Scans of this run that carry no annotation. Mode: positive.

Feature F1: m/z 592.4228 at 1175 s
ProductMz rel_int
102.0684 20
124.0779 14
133.0861 100
144.0765 31
146.0923 17
166.0922 30
177.1123 78
178.1129 14
199.1278 14
221.1365 33
276.1499 14
283.1701 26
310.3144 20
327.2019 22
331.1672 16
333.1854 21
337.1045 15
377.2179 26
393.2284 16
419.2312 18
421.2360 20
529.3604 14

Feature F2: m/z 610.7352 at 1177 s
ProductMz rel_int
97.1018 14
133.0860 88
135.0878 14
144.0759 40
166.0873 53
177.1110 100
188.1019 72
210.1165 30
221.1369 23
239.1484 17
254.1413 13
283.1742 23
333.1879 20
365.1276 13
375.1938 20
377.2156 17
421.2415 25
437.2453 16
443.2977 13
463.2499 14
485.3422 13
569.3177 17

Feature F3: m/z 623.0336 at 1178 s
ProductMz rel_int
125.9909 4
133.0841 4
177.1115 4
269.9315 4
287.9454 6
289.9369 5
331.9517 11
337.1071 4
351.9611 5
353.9460 4
393.9738 14
413.9775 13
414.9599 4
415.9747 12
455.9897 20
457.9869 7
475.9924 17
477.9908 30
540.0060 76
541.0052 13
558.0129 31
623.0317 100

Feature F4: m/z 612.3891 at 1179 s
ProductMz rel_int
133.0862 30
144.0765 10
166.0875 9
166.0990 9
177.1121 35
188.1036 18
199.0927 7
210.1149 15
221.1165 6
232.1323 7
254.1409 14
283.1736 12
333.1850 10
375.1936 6
377.2217 8
421.2399 15
422.2460 10
481.2581 8
529.3852 8
569.3169 6
612.3851 100

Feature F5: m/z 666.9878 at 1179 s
ProductMz rel_int
115.0733 9
115.1156 32
117.0943 20
173.1532 100
174.1568 9
175.0781 9
175.1333 13
214.1565 16
231.1968 17
233.1819 16
249.2063 15
307.2490 9
337.1033 12
365.1374 13
366.1437 10
371.2412 12
429.2729 11
538.4340 14
561.4034 9
612.0538 12
622.0183 9
663.4394 12

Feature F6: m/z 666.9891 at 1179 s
ProductMz rel_int
115.1120 68
117.0944 31
173.1532 100
174.1489 27
175.1339 44
231.1972 47
233.1748 49
255.1124 18
289.2389 17
291.2207 25
307.1110 17
311.2225 19
337.1045 26
365.1397 25
369.2604 19
371.2317 27
429.2811 32
545.3530 18
569.3259 16
612.0495 21
622.0375 20
664.4427 17

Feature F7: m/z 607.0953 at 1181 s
ProductMz rel_int
102.0649 13
124.0820 14
133.0851 100
144.0753 16
166.0890 48
177.1135 88
188.1014 35
199.0996 21
221.1394 27
232.1299 17
237.1047 22
283.1718 27
297.3106 16
309.1866 14
333.1852 16
337.0994 14
377.2177 23
421.2455 16
441.3119 13
457.3213 15
570.3295 14
605.4138 16

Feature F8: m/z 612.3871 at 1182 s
ProductMz rel_int
103.1240 6
133.0844 28
134.0874 8
144.0790 14
166.0894 15
177.1099 19
178.1165 5
188.1052 11
222.1443 7
283.1734 10
283.2614 7
297.1289 7
333.1866 11
337.1054 10
377.2136 13
393.2622 6
397.2033 6
419.2268 8
421.2419 10
569.3134 7
612.3843 100

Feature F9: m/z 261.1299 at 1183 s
ProductMz rel_int
108.0958 7
113.0609 7
121.1002 6
122.0590 7
136.0400 6
136.0736 6
147.0774 5
167.0708 13
173.0933 8
178.1362 6
184.1007 10
203.0809 6
203.1232 7
259.1783 7
261.1323 100

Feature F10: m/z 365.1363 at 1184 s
ProductMz rel_int
152.0357 10
177.0931 6
179.0697 6
196.1387 6
197.0573 8
197.1312 8
205.1909 7
207.0900 8
237.1176 7
261.1011 7
287.1625 8
296.2343 6
306.1452 6
307.1881 9
309.1624 5
329.3822 6
345.1912 6
348.2510 7
363.2463 7
363.3285 8
365.1345 100

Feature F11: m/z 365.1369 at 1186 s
ProductMz rel_int
105.0324 14
133.0228 6
149.1003 6
170.0427 5
178.1324 5
196.0779 5
205.0666 7
225.1263 6
238.1251 5
243.0976 19
263.1297 5
265.0765 4
275.1591 7
293.1317 8
306.1495 5
306.1738 5
312.2252 6
319.1406 5
335.3354 8
363.1780 7
363.2140 8
365.1375 100

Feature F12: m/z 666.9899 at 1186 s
ProductMz rel_int
115.1120 26
117.0891 18
157.1216 9
159.1409 7
173.1523 100
174.1608 8
175.1339 21
185.1376 7
214.1560 10
231.1963 27
233.1733 21
243.1750 6
249.2077 7
289.2299 6
365.1333 7
369.2572 9
371.2457 6
387.2689 6
429.2794 6
447.2945 8
487.3253 8
665.3228 6

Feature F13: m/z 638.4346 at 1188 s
ProductMz rel_int
124.0790 21
133.0863 100
144.0769 37
164.1037 13
166.0911 17
168.1087 13
175.1001 22
177.1116 56
188.1046 13
210.1183 16
221.1391 23
232.1322 24
265.1620 14
283.1710 47
309.1654 15
333.1920 23
377.2132 36
421.2411 38
443.3021 16
457.3148 14
613.3527 12
635.4550 13

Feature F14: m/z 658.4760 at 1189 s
ProductMz rel_int
115.1101 34
117.0925 32
133.0822 11
144.0756 9
173.1540 90
175.1362 24
181.0799 11
189.1460 9
203.0638 9
214.1564 10
229.0423 9
232.1933 10
330.1763 10
341.1603 10
365.1361 13
371.2374 13
429.3219 9
561.3955 15
641.7415 14
656.0814 100
656.4106 81
656.7385 28

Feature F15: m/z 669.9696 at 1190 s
ProductMz rel_int
115.0768 4
115.1129 5
117.0897 8
173.1544 15
185.1315 4
214.1522 3
231.1974 6
233.1791 3
249.2067 3
295.1451 2
347.2784 3
365.1400 3
371.2375 3
429.2809 8
485.3335 3
487.3218 3
622.0259 3
623.4351 2
661.4528 2
666.9883 3
667.3994 3
669.9662 100

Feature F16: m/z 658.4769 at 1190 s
ProductMz rel_int
101.0932 15
115.1127 31
117.0912 13
133.0853 12
173.1536 63
175.1330 16
177.1081 15
221.1349 13
231.1962 21
233.1716 13
279.8183 11
337.1039 27
365.1469 17
369.2634 13
411.3635 11
428.3021 11
429.2811 29
641.7313 14
655.3745 11
656.0748 96
656.4074 100
656.7444 86

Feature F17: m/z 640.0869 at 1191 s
ProductMz rel_int
102.0674 17
133.0855 100
137.0550 17
144.0773 31
166.0883 58
175.0954 33
177.1102 79
178.1163 17
188.1042 30
199.1255 18
210.1136 37
221.1400 35
232.1277 27
239.1506 21
254.1489 19
283.1709 34
314.2433 25
333.1891 18
337.0997 24
377.2162 40
421.2397 34
613.3437 19

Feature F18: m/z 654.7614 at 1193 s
ProductMz rel_int
117.0916 10
124.0790 6
133.0858 28
144.0770 17
166.0908 15
173.1568 13
175.0959 10
177.1117 31
188.1008 18
210.1179 21
232.1293 12
233.1706 6
283.1725 21
284.1817 9
333.1886 11
334.1904 8
337.1048 100
338.1074 21
341.1558 7
377.2222 7
393.2047 8
421.2365 14

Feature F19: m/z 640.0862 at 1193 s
ProductMz rel_int
133.0859 73
144.0737 86
166.0868 52
168.1067 32
177.1113 100
188.1017 53
210.1165 49
221.1361 61
232.1344 35
283.1717 61
287.1476 28
309.1869 38
327.1953 30
331.1710 40
333.1886 33
337.1034 31
377.2098 38
380.2868 36
393.2032 29
421.2410 61
543.3882 33
613.3445 34

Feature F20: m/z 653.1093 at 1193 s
ProductMz rel_int
102.0668 5
133.0879 30
166.0914 10
168.1071 5
175.0960 8
177.1117 15
178.1171 5
188.1030 20
210.1154 9
221.1400 6
232.1336 7
283.1726 9
309.1882 5
337.1039 100
338.1042 26
339.1140 7
365.1299 7
377.2209 11
421.2399 7
557.4071 5
651.3292 5
651.4924 5

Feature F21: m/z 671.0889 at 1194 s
ProductMz rel_int
123.0424 4
133.0864 15
144.0748 9
166.0874 10
173.1533 6
177.1085 16
188.1012 10
195.0992 6
232.1313 7
254.1430 5
256.8138 5
283.1725 4
295.1505 5
328.2045 5
337.1038 7
341.3350 6
353.2023 4
421.2361 5
459.2809 4
557.3857 4
669.4653 100
671.0845 50

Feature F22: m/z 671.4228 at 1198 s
ProductMz rel_int
113.0643 11
133.0870 24
144.0782 14
166.0878 37
175.0983 10
177.0908 9
177.1141 34
188.1018 25
209.0738 9
254.1455 12
298.1719 12
337.1014 8
365.1367 10
377.2086 23
393.2075 11
419.2159 8
421.2477 13
429.2778 10
615.4176 12
616.4311 8
669.4674 89
671.4223 100

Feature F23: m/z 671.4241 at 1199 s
ProductMz rel_int
133.0884 13
144.0766 31
166.0879 13
177.1162 27
188.1038 17
210.1171 30
221.1418 11
232.1291 12
283.1751 19
327.1996 15
331.1788 10
333.1878 24
334.1958 10
358.2714 11
365.1365 11
377.2092 27
507.2762 12
528.3961 10
613.3303 17
615.4316 14
669.4619 56
671.4243 100

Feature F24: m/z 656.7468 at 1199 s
ProductMz rel_int
133.0847 54
137.0565 10
144.0755 32
164.1049 9
177.1117 12
188.1145 9
189.1050 10
210.1226 11
221.1367 18
251.0411 10
283.1746 12
314.2523 9
333.1876 14
337.1023 11
375.1969 9
377.2334 10
421.2314 9
427.3112 11
585.4168 31
586.4075 26
607.3916 11
656.7438 100

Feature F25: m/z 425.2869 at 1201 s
ProductMz rel_int
110.1095 6
137.0645 5
137.1284 5
140.1105 5
167.0996 5
193.1189 5
195.0953 6
206.0782 5
237.1167 7
247.1273 5
253.1049 5
289.1803 5
298.1692 10
307.1560 9
309.1812 5
315.1139 5
348.2506 5
365.1949 5
382.2274 6
423.1212 8
423.2336 9
425.2838 100

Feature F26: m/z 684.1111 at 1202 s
ProductMz rel_int
133.0867 95
144.0769 49
166.0899 100
177.1136 72
188.1014 90
210.1168 45
216.9203 20
221.1380 35
226.9472 25
231.1921 23
232.1302 41
254.1363 33
283.1844 21
333.1937 45
337.0978 29
377.2130 40
419.2229 21
615.4368 22
620.4207 21
645.4813 23
681.2637 56
682.2756 30

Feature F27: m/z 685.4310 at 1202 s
ProductMz rel_int
131.0747 6
133.0856 12
144.0783 7
173.1536 4
175.0960 5
177.1146 8
188.1039 12
199.0947 4
211.0957 5
216.9228 10
221.1364 5
226.9513 5
333.1909 5
337.0965 8
349.1806 4
361.1835 4
375.2013 8
377.1715 4
377.2124 9
463.2623 4
641.4073 4
685.4289 100

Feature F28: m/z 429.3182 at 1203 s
ProductMz rel_int
129.0532 6
131.0801 7
137.1295 15
142.1178 6
157.0974 7
158.9668 10
163.1116 11
163.1538 12
168.1191 9
178.1661 7
187.0394 7
189.0908 8
201.1693 8
226.9523 11
229.1605 6
253.2000 8
298.1562 9
411.3555 10
412.3707 10
427.2340 9
427.3064 11
429.3170 100

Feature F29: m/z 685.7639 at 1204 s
ProductMz rel_int
117.0912 5
133.0856 13
144.0772 8
166.0906 10
177.1118 6
188.1018 4
197.1056 4
210.1163 5
216.9263 4
226.9550 12
232.1261 9
237.1120 4
283.1815 7
287.1428 6
331.1737 8
333.1924 5
377.2124 8
383.1823 5
413.2947 4
478.8499 5
569.3232 5
685.7646 100

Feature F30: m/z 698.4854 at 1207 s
ProductMz rel_int
115.1123 3
133.0834 6
144.0742 11
156.9840 4
158.9646 4
166.0929 6
177.1087 3
216.9236 4
218.9160 3
226.9524 8
254.1449 4
314.7502 3
333.1823 3
349.1826 3
358.2769 3
362.9274 3
421.2536 4
501.3414 3
504.3577 3
619.9023 4
695.5724 3
698.4848 100

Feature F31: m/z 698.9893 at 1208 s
ProductMz rel_int
115.1084 5
133.0846 5
144.0780 7
158.9675 4
166.0952 4
177.1116 10
192.1048 4
199.0976 4
210.1189 7
211.1226 4
218.9186 5
221.1417 4
226.9496 16
362.9300 17
430.9117 7
479.8307 4
485.3406 4
656.0620 5
657.3610 4
686.4283 4
697.3247 6
698.9886 100

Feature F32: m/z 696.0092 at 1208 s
ProductMz rel_int
115.1120 13
131.0712 16
133.0829 21
144.0789 16
158.9626 12
173.1512 45
177.1112 21
210.1175 17
216.9219 32
218.9257 13
226.9521 100
231.1944 21
352.8969 40
354.8966 11
362.9319 15
371.2351 12
377.2114 20
420.8846 18
427.3059 12
670.7480 36
671.0760 16
671.7676 11

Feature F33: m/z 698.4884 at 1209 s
ProductMz rel_int
115.1122 2
133.0865 3
144.0764 5
158.9646 2
166.0979 2
173.1532 3
174.1597 3
177.1120 2
188.1080 2
214.1575 3
216.9222 2
221.1339 2
226.9543 9
232.1252 2
254.1409 2
362.9240 2
371.2363 2
377.2133 2
421.2360 2
422.8768 1
430.9201 3
698.4850 100

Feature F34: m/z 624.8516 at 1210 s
ProductMz rel_int
158.9630 7
176.0602 2
177.1113 3
216.9212 15
218.9202 2
226.9518 23
349.9629 2
352.8960 2
393.9635 3
455.9913 4
477.9894 4
540.0117 13
541.0140 5
558.0072 8
622.0274 100
623.0270 23

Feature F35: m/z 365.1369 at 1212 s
ProductMz rel_int
132.0143 6
158.9636 14
162.0568 4
179.0775 5
180.9648 4
183.0612 6
203.1080 4
226.9520 9
236.9926 4
243.0680 5
251.0331 4
251.1360 5
253.1048 5
291.1556 6
308.1934 4
321.1279 4
347.1663 4
365.1315 100

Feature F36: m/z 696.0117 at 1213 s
ProductMz rel_int
115.1127 14
133.0876 8
158.9628 24
166.0924 12
173.1524 20
185.1384 10
210.1182 12
216.9224 66
218.9172 17
226.9519 100
231.1951 15
352.8948 39
354.8969 14
362.9231 19
371.2380 8
375.2085 7
387.2662 9
420.8801 34
422.8799 23
670.7568 20
671.0842 27
671.7672 9

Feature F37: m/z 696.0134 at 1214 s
ProductMz rel_int
115.1130 13
117.0890 6
133.0882 7
158.9629 9
173.1535 25
185.1304 7
210.1162 10
216.9220 41
218.9191 6
226.9508 100
231.1960 18
249.2061 6
352.9008 21
354.8922 15
420.8814 17
422.8802 16
429.2861 7
430.9217 6
485.3429 7
670.7467 6
671.0836 7
671.4282 6

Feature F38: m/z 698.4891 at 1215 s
ProductMz rel_int
115.1110 1
117.0884 1
133.0869 1
158.9639 1
166.0916 1
173.1548 3
177.1126 1
185.1347 1
188.0973 1
210.1155 1
216.9204 1
226.9506 6
231.1945 1
232.1307 1
283.1723 1
354.8998 1
362.9262 2
429.2852 1
430.9090 2
515.3565 1
543.3932 1
698.4855 100

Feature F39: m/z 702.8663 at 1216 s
ProductMz rel_int
158.9647 25
226.9512 100
227.9541 5
294.9405 6
358.9674 2
362.9244 15
430.9116 6
698.4808 6
698.9905 61
699.4892 60
699.9868 24
700.0993 12
700.4355 17
700.4966 13
700.7738 20
700.9974 3
701.1129 10

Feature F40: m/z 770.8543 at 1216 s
ProductMz rel_int
158.9658 15
159.9675 2
226.9513 100
227.9532 4
294.9400 9
295.0014 2
362.9271 22
363.9289 2
377.2426 3
430.9121 17

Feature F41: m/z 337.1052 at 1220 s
ProductMz rel_int
109.0271 7
152.0691 5
159.0806 6
172.0858 8
180.0624 7
193.9867 9
199.0131 6
207.0993 6
210.0907 8
225.1322 6
233.0190 8
269.0717 7
271.0450 8
273.1888 7
290.2368 12
299.1185 6
335.1582 7
335.2845 7
335.3398 18
337.1053 100

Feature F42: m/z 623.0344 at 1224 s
ProductMz rel_int
133.0899 5
216.9245 13
269.9375 5
289.9456 9
311.9410 6
331.9509 10
351.9665 6
353.9599 6
393.9706 24
413.9742 13
415.9704 13
416.9602 6
435.9724 5
455.9851 17
475.9932 13
477.0002 5
477.9899 29
494.0110 7
540.0059 100
541.0081 14
558.0162 42
623.0330 95

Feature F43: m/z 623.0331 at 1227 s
ProductMz rel_int
204.9730 5
269.9380 7
289.9425 8
290.9265 7
331.9502 7
333.9495 9
351.9624 11
353.9601 6
371.9738 5
373.9602 7
393.9691 27
395.9672 8
413.9780 16
415.9691 13
455.9919 16
475.9909 26
477.9894 49
478.9876 7
540.0063 100
541.0152 9
558.0175 31
623.0316 91

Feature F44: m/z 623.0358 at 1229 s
ProductMz rel_int
125.9903 5
269.9357 4
289.9432 10
291.9334 4
329.9577 4
331.9518 12
351.9582 7
393.9693 17
395.9649 4
411.9836 4
413.9785 12
415.9736 14
416.9593 4
455.9873 17
457.9804 7
475.9911 25
477.9919 30
494.0027 4
540.0061 83
541.0097 11
558.0153 37
623.0319 100

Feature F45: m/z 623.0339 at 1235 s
ProductMz rel_int
125.9912 4
274.9303 4
287.9453 4
289.9409 6
291.9409 4
309.9488 4
331.9574 9
351.9629 9
353.9535 4
393.9705 22
413.9761 11
415.9722 15
455.9878 15
457.9835 6
475.9928 18
477.9882 34
478.9903 4
540.0064 87
541.0105 11
558.0143 30
559.0161 4
623.0320 100

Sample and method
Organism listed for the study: Colostethus panamansis
MS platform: maXis
Study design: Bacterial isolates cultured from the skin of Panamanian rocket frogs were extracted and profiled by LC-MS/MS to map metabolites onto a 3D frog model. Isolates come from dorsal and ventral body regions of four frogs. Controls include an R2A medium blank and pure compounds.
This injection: setting: dorsal skin; extract: ethyl acetate; medium: R2A broth
Title: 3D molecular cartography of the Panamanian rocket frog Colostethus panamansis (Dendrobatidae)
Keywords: Colostethus panamansis, 3D molecular cartography, skin-associated bacteria
